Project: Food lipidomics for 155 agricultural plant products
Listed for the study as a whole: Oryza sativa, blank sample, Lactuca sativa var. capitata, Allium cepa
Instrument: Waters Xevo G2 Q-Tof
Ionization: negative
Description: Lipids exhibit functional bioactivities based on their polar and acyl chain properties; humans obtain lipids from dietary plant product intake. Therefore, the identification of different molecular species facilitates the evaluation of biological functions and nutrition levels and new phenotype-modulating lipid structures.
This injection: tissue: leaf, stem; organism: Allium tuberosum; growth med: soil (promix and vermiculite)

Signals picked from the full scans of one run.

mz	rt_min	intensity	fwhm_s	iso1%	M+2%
854.585	5.38	2.8e2	3	-	-
672.482	5.38	2.2e2	3	-	-
859.639	5.38	6.2e2	3	-	-
144.880	5.38	5.3e2	13	-	-
913.649	5.38	2.9e2	1	-	-
763.597	5.38	2.3e2	3	-	-
690.590	5.38	7.6e2	4	-	-
805.649	5.38	7.4e2	4	-	-
197.803	5.38	6.0e2	3	-	-
884.647	5.38	4.7e2	4	-	-
1292.771	5.38	3.7e2	4	-	-
803.569	5.38	3.3e2	3	-	-
695.471	5.39	5.9e2	8	-	-
927.505	5.39	5.4e2	1	-	-
1231.794	5.39	3.1e2	5	-	-
137.006	5.39	2.2e2	3	-	-
717.604	5.39	7.2e2	4	36	-
887.667	5.39	4.0e2	3	-	-
914.664	5.39	4.0e2	2	-	-
691.438	5.39	2.2e2	6	-	-
136.050	5.39	2.1e2	2	-	-
701.611	5.40	6.6e2	2	-	-
536.480	5.40	4.8e2	2	-	-
805.664	5.40	3.3e2	2	-	-
672.565	5.40	3.0e2	2	-	-
197.808	5.40	8.0e2	3	-	-
876.646	5.40	4.2e2	3	-	-
696.475	5.40	4.1e2	2	-	-
889.660	5.40	3.2e2	2	-	-
985.651	5.40	2.3e2	2	-	-
324.715	5.40	2.1e2	2	-	-
671.463	5.41	7.6e2	6	51	-
699.597	5.41	6.3e2	2	-	-
195.808	5.41	5.0e2	2	-	-
800.550	5.41	4.8e2	1	-	-
219.847	5.41	4.3e2	7	-	-
952.517	5.41	2.6e2	2	-	-
796.573	5.41	8.1e2	3	-	-
868.624	5.41	6.2e2	2	-	-
713.612	5.41	5.8e2	1	-	-
868.605	5.41	6.3e2	8	-	-
887.658	5.41	5.8e2	3	-	-
669.447	5.41	5.4e2	2	-	-
712.604	5.41	4.8e2	5	-	-
943.511	5.41	3.7e2	2	-	-
764.605	5.41	2.8e2	2	-	-
976.731	5.41	2.6e2	4	-	-
702.586	5.42	5.7e2	3	-	-
797.587	5.42	3.7e2	4	-	-
884.634	5.42	3.2e2	6	-	-
975.748	5.42	2.7e2	4	-	-
599.462	5.42	2.4e2	3	-	-
666.616	5.43	4.8e2	4	-	-
804.591	5.43	4.4e2	4	-	-
824.658	5.43	4.1e2	3	47	-
861.643	5.44	6.8e2	5	-	-
670.455	5.44	3.6e2	11	-	-
845.599	5.45	3.2e2	12	-	-
1001.744	5.47	7.0e2	6	-	-
783.606	5.47	6.2e2	8	-	-
869.617	5.47	4.0e2	8	-	-
784.596	5.47	2.5e2	10	-	-
324.716	5.47	2.3e2	10	-	-
788.653	5.49	4.9e2	6	-	-
810.601	5.49	4.5e2	8	-	-
731.374	5.49	4.1e2	6	-	-
895.676	5.49	3.7e2	5	-	-
880.632	5.51	5.5e2	8	-	-
995.581	5.51	3.7e2	11	-	-
867.622	5.51	3.1e2	9	-	-
894.650	5.53	6.5e2	9	-	-
995.509	5.53	5.4e2	5	-	-
979.555	5.53	3.4e2	7	59	-
134.896	5.53	2.2e2	12	-	-
899.543	5.56	2.6e2	7	-	-
195.811	5.59	7.4e2	9	-	-
828.611	5.59	4.9e2	12	-	-
1022.520	5.59	4.2e2	8	-	-
221.845	5.59	4.0e2	8	-	-
803.562	5.59	3.9e2	9	-	-
219.845	5.59	3.3e2	4	-	-
992.514	5.59	2.5e2	8	-	-
990.592	5.59	2.2e2	4	-	-
130.040	5.59	2.0e2	6	-	-
672.453	5.60	2.1e2	8	-	-
695.465	5.61	6.2e2	12	-	-
736.582	5.61	4.0e2	3	-	-
638.599	5.62	5.5e2	5	-	-
675.603	5.62	4.1e2	4	-	-
159.976	5.62	3.3e2	9	-	-
704.591	5.62	2.5e2	2	-	-
752.646	5.63	2.3e2	2	-	-
110.043	5.63	2.0e2	6	-	-
826.559	5.63	4.6e2	6	-	-
686.627	5.63	3.5e2	3	-	-
896.576	5.63	2.5e2	2	-	-
723.627	5.63	2.2e2	3	-	-
671.466	5.63	5.9e2	12	-	-
691.441	5.63	4.6e2	3	-	-
884.663	5.63	3.7e2	5	-	-
162.840	5.63	3.1e2	5	-	-
1219.811	5.63	2.6e2	6	-	-
811.600	5.64	4.1e2	2	-	-
561.497	5.64	3.1e2	3	-	-
800.542	5.64	4.6e2	2	-	-
101.936	5.64	3.2e2	13	-	-
182.836	5.64	2.7e2	1	-	-
899.647	5.64	2.3e2	2	-	-
320.712	5.64	2.2e2	4	-	-
797.606	5.65	4.3e2	2	-	-
970.500	5.65	3.5e2	1	-	-
977.573	5.65	2.2e2	1	-	-
109.040	5.65	7.9e2	3	-	-
880.633	5.65	5.4e2	3	-	-
187.941	5.65	3.7e2	2	-	-
682.622	5.65	2.3e2	2	-	-
766.637	5.66	5.6e2	1	-	-
883.647	5.66	8.2e2	2	-	-
696.612	5.66	7.7e2	4	-	-
951.517	5.66	4.3e2	3	-	-
794.615	5.66	3.8e2	4	55	-
672.472	5.66	3.3e2	4	-	-
589.482	5.66	3.1e2	1	-	-
764.648	5.66	6.1e2	3	-	-
1053.727	5.66	4.7e2	1	-	-
199.804	5.66	3.9e2	2	-	-
828.582	5.66	3.3e2	4	-	-
769.621	5.66	2.7e2	2	-	-
320.722	5.66	2.1e2	2	-	-
893.622	5.67	6.5e2	2	-	-
697.628	5.67	6.2e2	3	-	-
858.630	5.67	5.1e2	3	-	-
876.634	5.67	3.3e2	2	-	-
686.583	5.68	5.6e2	2	-	-
670.449	5.68	2.6e2	3	-	-
136.053	5.68	2.0e2	4	-	-
617.539	5.68	6.7e2	3	-	-
430.628	5.68	4.0e2	1	-	-
955.592	5.68	3.0e2	5	-	-
888.669	5.68	2.8e2	3	-	-
696.487	5.68	2.4e2	3	-	-
672.479	5.69	4.3e2	4	-	-
182.841	5.69	2.5e2	2	-	-
843.709	5.69	2.4e2	2	-	-
588.484	5.69	4.4e2	7	-	-
998.541	5.69	3.1e2	2	-	-
719.595	5.69	6.9e2	6	-	-
322.715	5.69	3.9e2	2	-	-
1080.743	5.69	2.7e2	3	-	-
839.602	5.69	2.0e2	3	-	-
197.807	5.70	6.0e2	14	-	-
765.644	5.70	5.9e2	4	-	-
571.536	5.70	4.3e2	2	-	-
124.049	5.70	2.4e2	2	-	-
728.626	5.70	6.9e2	1	28	-
844.665	5.70	2.9e2	2	-	-
978.754	5.70	2.3e2	3	-	-
102.933	5.70	2.2e2	2	-	-
869.613	5.71	5.3e2	2	-	-
844.595	5.71	3.9e2	3	-	-
142.880	5.71	2.4e2	3	-	-
860.610	5.71	2.3e2	3	-	-
766.636	5.71	3.6e2	2	-	-
940.540	5.71	3.1e2	3	-	-
765.634	5.71	3.0e2	3	-	-
221.842	5.71	2.5e2	3	-	-
695.472	5.72	7.0e2	4	53	-
858.622	5.72	4.7e2	5	-	-
693.450	5.72	3.2e2	4	64	-
780.596	5.72	4.3e2	2	-	-
197.805	5.72	4.1e2	2	-	-
888.657	5.72	2.7e2	2	-	-
1048.569	5.72	2.4e2	2	-	-
144.877	5.72	6.6e2	2	-	-
691.438	5.72	3.5e2	3	-	-
880.618	5.72	3.4e2	2	-	-
845.618	5.72	2.3e2	2	-	-
831.639	5.72	2.0e2	3	75	-
984.702	5.73	6.4e2	2	56	-
322.712	5.73	4.5e2	3	-	-
697.483	5.73	4.3e2	5	-	-
1033.690	5.73	3.3e2	3	-	-
884.670	5.73	2.1e2	3	-	-
671.467	5.74	7.9e2	11	-	-
910.583	5.74	3.5e2	2	-	-
958.722	5.74	3.3e2	2	-	-
872.732	5.75	2.6e2	4	-	-
892.620	5.75	2.2e2	3	-	-
985.713	5.75	4.1e2	3	-	-
955.741	5.75	4.1e2	5	-	-
868.592	5.76	5.3e2	4	-	-
825.620	5.76	7.3e2	5	-	-
982.719	5.76	3.1e2	4	-	-
1219.813	5.76	3.0e2	2	-	-
953.529	5.77	3.1e2	3	-	-
985.698	5.77	2.5e2	3	-	-
1050.550	5.77	2.4e2	3	-	-
974.664	5.77	2.2e2	4	-	-
981.712	5.78	2.8e2	2	-	-
802.564	5.78	6.3e2	6	-	-
